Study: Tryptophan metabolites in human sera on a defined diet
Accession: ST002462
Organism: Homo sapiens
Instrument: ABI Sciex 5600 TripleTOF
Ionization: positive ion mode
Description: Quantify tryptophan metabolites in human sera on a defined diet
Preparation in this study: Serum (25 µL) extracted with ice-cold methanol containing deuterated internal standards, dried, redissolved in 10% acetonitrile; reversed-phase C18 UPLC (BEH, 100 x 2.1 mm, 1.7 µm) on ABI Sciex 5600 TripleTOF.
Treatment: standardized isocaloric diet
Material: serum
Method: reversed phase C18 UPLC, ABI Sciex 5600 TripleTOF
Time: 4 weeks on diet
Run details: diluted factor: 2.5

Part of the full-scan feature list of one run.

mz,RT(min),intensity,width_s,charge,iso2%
142.978,10.54,7.4e1,16,-,-
295.280,10.54,6.4e1,18,-,-
333.260,10.58,2.7e2,18,-,-
251.153,10.58,2.1e2,28,-,-
211.155,10.58,1.8e2,14,-,-
311.216,10.58,1.4e2,28,-,-
194.137,10.58,1.1e2,18,-,-
191.124,10.58,9.7e1,23,-,-
241.133,10.58,9.1e1,18,-,-
325.194,10.58,8.7e1,16,-,-
291.190,10.58,8.7e1,21,-,-
225.170,10.58,8.6e1,9,-,-
219.160,10.58,5.9e1,25,-,-
326.268,10.62,2.0e2,30,-,-
261.175,10.62,1.9e2,21,-,-
209.101,10.62,7.6e1,23,-,-
413.315,10.66,2.3e2,18,-,-
465.498,10.66,1.9e2,18,-,-
414.318,10.66,1.3e2,14,-,-
305.187,10.66,1.1e2,23,-,-
373.145,10.66,1.1e2,16,-,-
265.209,10.66,8.7e1,21,-,-
209.174,10.66,8.6e1,44,-,-
381.323,10.66,8.3e1,14,-,-
321.204,10.70,3.3e2,18,-,-
413.262,10.70,3.2e2,9,-,-
281.206,10.70,9.9e1,11,-,-
379.263,10.73,4.2e2,9,-,-
292.259,10.73,3.8e2,25,-,-
383.249,10.73,3.5e2,11,-,-
332.316,10.73,3.2e2,9,-,-
269.165,10.73,2.3e2,11,-,-
453.262,10.73,1.9e2,11,-,-
372.142,10.73,1.5e2,44,-,-
366.181,10.73,1.5e2,11,-,-
353.357,10.73,1.5e2,48,-,-
367.213,10.73,1.2e2,18,-,-
337.198,10.73,1.2e2,9,-,-
325.236,10.73,1.1e2,16,-,-
225.281,10.73,1.0e2,25,-,-
